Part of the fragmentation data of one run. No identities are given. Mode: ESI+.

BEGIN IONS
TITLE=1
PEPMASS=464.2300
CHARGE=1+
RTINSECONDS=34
116.0707 160
204.0868 127
215.1393 335
216.1233 137
235.1078 266
237.1235 289
265.1182 378
380.1821 999
410.1928 240
428.2024 197
END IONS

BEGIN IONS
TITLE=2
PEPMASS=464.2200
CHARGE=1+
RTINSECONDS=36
116.0684 111
204.0867 110
215.1392 301
235.1078 269
237.1234 231
263.1027 110
265.1181 347
380.1819 999
410.1927 220
428.2033 202
END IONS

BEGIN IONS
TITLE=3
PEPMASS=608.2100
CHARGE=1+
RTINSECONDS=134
130.0653 36
131.0491 44
155.0580 25
157.0762 280
170.0813 211
203.0816 999
231.1386 32
244.0813 27
355.1288 92
372.1557 198
END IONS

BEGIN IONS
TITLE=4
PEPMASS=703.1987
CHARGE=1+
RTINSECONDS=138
109.0285 89
127.0389 37
162.0551 999
190.0499 342
208.0606 217
270.0760 59
298.0707 42
316.0813 74
334.0919 57
364.2215 45
END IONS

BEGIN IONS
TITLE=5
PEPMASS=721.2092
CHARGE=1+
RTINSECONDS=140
109.0285 106
127.0389 59
162.0551 999
190.0499 435
208.0604 281
213.1234 80
270.0758 74
316.0813 90
334.0921 88
352.1039 49
END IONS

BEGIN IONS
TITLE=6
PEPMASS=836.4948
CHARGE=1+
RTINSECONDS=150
147.0442 316
203.1180 58
204.1021 497
221.1288 61
274.1915 67
275.1753 146
292.2016 460
421.2127 36
438.2391 999
460.2203 40
END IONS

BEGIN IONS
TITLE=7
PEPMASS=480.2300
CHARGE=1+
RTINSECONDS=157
150.0914 412
180.1019 166
182.1178 176
202.0862 456
216.1234 431
219.1130 218
318.1819 165
396.1920 999
426.2028 217
444.2131 665
END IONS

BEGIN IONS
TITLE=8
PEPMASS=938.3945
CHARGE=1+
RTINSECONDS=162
119.0492 87
145.0284 109
147.0441 999
150.0917 166
177.0547 432
180.1020 202
204.1020 423
275.1758 76
854.3484 107
884.3636 112
END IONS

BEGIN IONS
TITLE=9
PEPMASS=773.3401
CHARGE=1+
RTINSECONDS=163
119.0492 75
146.0601 234
147.0441 999
174.0550 104
203.1179 64
204.1021 427
274.1914 67
292.2014 119
438.2390 96
773.3397 368
END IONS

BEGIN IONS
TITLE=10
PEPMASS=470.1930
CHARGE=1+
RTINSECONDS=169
86.0967 484
121.0650 999
136.0758 283
146.0598 382
193.0610 952
199.1080 623
259.1442 392
305.1488 698
311.1024 297
470.1919 724
END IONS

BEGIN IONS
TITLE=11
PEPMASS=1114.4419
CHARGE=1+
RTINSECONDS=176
91.0543 42
119.0494 126
145.0285 124
147.0442 999
177.0547 448
203.1181 26
204.1023 292
630.2992 49
776.3370 42
1114.4253 54
END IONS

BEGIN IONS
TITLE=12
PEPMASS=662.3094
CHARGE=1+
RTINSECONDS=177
147.0443 328
191.0705 264
192.0782 994
204.1019 299
321.0750 237
353.1021 252
371.1129 204
428.1703 446
516.2710 471
662.3088 999
END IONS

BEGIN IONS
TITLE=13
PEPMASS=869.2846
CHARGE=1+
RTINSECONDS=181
145.0287 318
151.0397 106
161.0602 103
162.0558 106
175.0392 84
177.0549 999
207.0661 94
245.0812 787
313.1067 95
369.1329 75
END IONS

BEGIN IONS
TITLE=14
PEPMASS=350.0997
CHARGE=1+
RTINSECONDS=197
160.0372 40
318.0731 43
319.0813 168
320.0884 287
350.1005 999
END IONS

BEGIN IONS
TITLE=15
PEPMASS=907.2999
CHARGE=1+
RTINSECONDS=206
118.0753 22
177.0543 83
205.0473 999
451.1367 165
455.1314 347
469.1468 75
655.1925 27
840.4819 23
889.2817 133
907.3023 203
END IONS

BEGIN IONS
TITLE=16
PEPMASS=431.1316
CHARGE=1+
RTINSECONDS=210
86.0966 135
145.0284 128
163.0390 37
177.0545 210
221.0420 999
263.1377 46
347.0626 40
387.2836 40
392.2603 40
431.1297 234
END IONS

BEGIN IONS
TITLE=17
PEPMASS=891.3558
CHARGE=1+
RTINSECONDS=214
145.0283 179
167.0703 139
177.0547 999
181.0495 455
291.1336 143
381.1335 142
387.1467 102
413.1226 159
565.2072 92
579.1852 128
END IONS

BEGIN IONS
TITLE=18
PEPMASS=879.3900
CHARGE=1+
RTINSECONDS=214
109.0284 170
127.0388 44
137.0601 35
145.0286 245
169.0499 36
177.0548 999
323.0910 145
422.1605 102
439.1855 275
615.2338 42
END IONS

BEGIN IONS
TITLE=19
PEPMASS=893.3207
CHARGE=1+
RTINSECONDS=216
145.0282 33
177.0546 173
205.0475 999
232.0704 38
249.0750 52
439.1362 44
445.1493 64
459.1633 61
865.4456 31
893.3205 586
END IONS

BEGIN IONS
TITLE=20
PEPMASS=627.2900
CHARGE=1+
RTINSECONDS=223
137.0600 31
167.0705 25
179.0341 95
181.0494 196
191.0700 146
193.0495 28
207.0655 29
208.0727 79
225.0764 70
627.2845 999
END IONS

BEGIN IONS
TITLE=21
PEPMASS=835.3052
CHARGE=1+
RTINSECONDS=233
177.0547 18
221.1310 16
433.1725 17
461.1691 113
463.1853 156
475.1844 56
489.1960 21
493.4592 14
543.8408 15
835.3051 999
END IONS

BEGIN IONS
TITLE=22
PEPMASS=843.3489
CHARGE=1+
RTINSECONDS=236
145.0285 265
175.0392 79
177.0547 999
213.0546 110
265.1540 31
291.0656 29
335.0909 176
353.1024 81
367.1165 101
390.1299 33
END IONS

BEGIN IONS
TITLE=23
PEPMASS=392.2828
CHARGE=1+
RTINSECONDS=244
149.0231 131
150.0271 32
201.1273 20
216.9685 19
229.0867 40
229.1228 37
271.0965 38
346.2746 24
374.2691 215
392.2802 999
END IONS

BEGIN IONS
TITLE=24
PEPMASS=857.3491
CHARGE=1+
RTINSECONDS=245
98.0604 57
98.0790 61
137.0599 66
145.0286 326
147.0444 313
177.0548 999
342.2005 54
550.1819 246
681.3076 391
812.2559 65
END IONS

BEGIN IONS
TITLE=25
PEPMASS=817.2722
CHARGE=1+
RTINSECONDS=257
117.0336 45
145.0285 475
167.0707 22
177.0547 999
181.0491 213
195.0655 23
385.1287 31
397.1270 47
401.1261 132
727.0602 23
END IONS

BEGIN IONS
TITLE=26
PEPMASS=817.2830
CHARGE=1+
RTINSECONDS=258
117.0343 21
145.0283 264
153.8605 23
167.0707 25
177.0549 517
181.0497 114
401.1232 98
723.9506 23
785.1320 25
817.2943 999
END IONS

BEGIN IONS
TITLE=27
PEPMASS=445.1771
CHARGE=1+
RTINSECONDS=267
120.0808 656
140.0706 45
166.0863 398
217.0884 51
232.1123 468
236.1067 325
260.1068 999
280.0963 585
398.7862 33
409.2554 136
END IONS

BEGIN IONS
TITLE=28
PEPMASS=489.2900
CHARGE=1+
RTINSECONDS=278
86.0648 66
133.0644 78
145.0282 362
149.9578 56
177.0546 999
230.0805 109
303.1695 74
358.1643 271
375.1919 268
470.2367 68
END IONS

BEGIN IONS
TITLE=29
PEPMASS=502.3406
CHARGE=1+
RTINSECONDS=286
81.0700 47
143.0313 38
277.2168 20
295.2251 20
340.2822 264
382.2442 24
382.2931 653
412.3034 44
466.3148 142
502.3352 999
END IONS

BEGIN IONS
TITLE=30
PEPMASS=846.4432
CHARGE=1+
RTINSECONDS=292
107.0856 35
119.0857 999
135.0805 248
281.1383 56
415.2122 195
437.1939 77
END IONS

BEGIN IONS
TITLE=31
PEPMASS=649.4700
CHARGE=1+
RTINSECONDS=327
120.0814 5
319.2226 5
335.2188 44
336.2243 15
337.2343 100
353.2303 140
353.2706 7
631.4545 8
649.4652 999
END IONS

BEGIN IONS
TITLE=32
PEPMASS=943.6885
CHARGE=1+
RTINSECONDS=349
151.1002 57
319.2230 59
335.2187 509
547.3584 77
613.4407 424
631.4553 429
647.4464 123
707.7302 56
716.1826 61
943.6854 999
END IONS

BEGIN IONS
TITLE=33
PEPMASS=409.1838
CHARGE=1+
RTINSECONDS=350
81.0703 40
89.0424 26
95.0852 49
116.0528 868
172.1155 999
191.1053 30
204.0870 189
242.1846 25
248.1802 29
391.3587 37
END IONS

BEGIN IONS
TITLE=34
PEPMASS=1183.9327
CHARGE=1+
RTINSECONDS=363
195.0994 100
235.1315 56
335.2197 551
342.0650 53
456.6947 52
474.9645 55
591.4592 604
613.4419 69
615.4603 999
670.4154 65
END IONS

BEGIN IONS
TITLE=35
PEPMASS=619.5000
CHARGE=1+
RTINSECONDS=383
102.9378 10
221.1152 39
272.9131 11
325.2133 32
335.2182 115
339.1914 235
350.8966 11
561.4268 13
610.4495 11
619.4985 999
END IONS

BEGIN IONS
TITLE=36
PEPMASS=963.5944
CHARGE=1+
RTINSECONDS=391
81.0697 58
85.0284 76
101.0236 58
182.1600 60
357.8561 61
450.1544 77
459.8692 54
521.3062 108
683.3650 128
963.5973 999
END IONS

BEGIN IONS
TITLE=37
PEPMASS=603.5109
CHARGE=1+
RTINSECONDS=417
133.0518 56
137.1243 61
208.8385 57
321.2385 267
323.1962 860
325.2109 999
326.3467 58
474.3115 132
530.3751 228
586.4371 110
END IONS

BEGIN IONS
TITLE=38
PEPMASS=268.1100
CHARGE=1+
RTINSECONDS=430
86.0601 22
87.0441 472
90.9767 428
101.0598 608
158.9641 125
172.0968 586
186.1126 999
194.0789 23
208.0952 28
END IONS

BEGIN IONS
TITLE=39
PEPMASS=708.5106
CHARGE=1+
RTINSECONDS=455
327.0780 127
383.1411 297
439.2036 591
495.2659 999
497.2731 28
551.3289 530
607.3914 548
609.3972 24
640.5015 70
663.4538 379
END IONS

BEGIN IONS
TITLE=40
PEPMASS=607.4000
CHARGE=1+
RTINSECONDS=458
158.8521 35
207.0184 35
327.0775 295
383.1420 453
427.4886 35
439.2029 525
494.5616 40
495.2655 999
551.3298 447
607.3923 78
END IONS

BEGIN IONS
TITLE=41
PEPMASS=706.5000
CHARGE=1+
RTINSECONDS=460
327.0775 108
383.1407 257
439.2032 500
495.2660 999
551.3284 566
577.5131 26
607.3915 581
663.4548 370
END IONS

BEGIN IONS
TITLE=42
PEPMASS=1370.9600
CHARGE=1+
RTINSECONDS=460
383.1414 194
439.2038 354
495.2657 999
551.3289 510
607.3911 638
608.3900 51
663.4543 976
708.5123 54
983.2914 35
1277.2469 45
END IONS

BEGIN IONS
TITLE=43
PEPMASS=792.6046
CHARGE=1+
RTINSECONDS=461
120.9663 18
130.0978 25
130.1591 716
146.9818 18
184.0740 20
195.0030 16
198.9747 157
651.4688 20
663.5409 16
792.5994 999
END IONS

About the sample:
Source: Zea mays, Bacillus subtilis
Acquired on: Q-Exactive
Study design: Time-course metabolomics of sprouting corn seeds, roots and sprouts, comparing uninoculated controls with seeds treated with Bacillus subtilis (SRF) and a wild-type Bacillus strain (WT). The design samples four time points across plant tissues.
Preparation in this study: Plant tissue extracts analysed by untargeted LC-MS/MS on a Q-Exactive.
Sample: time: time point T3; material: seed
Study: Corn Time Laps II
Tags: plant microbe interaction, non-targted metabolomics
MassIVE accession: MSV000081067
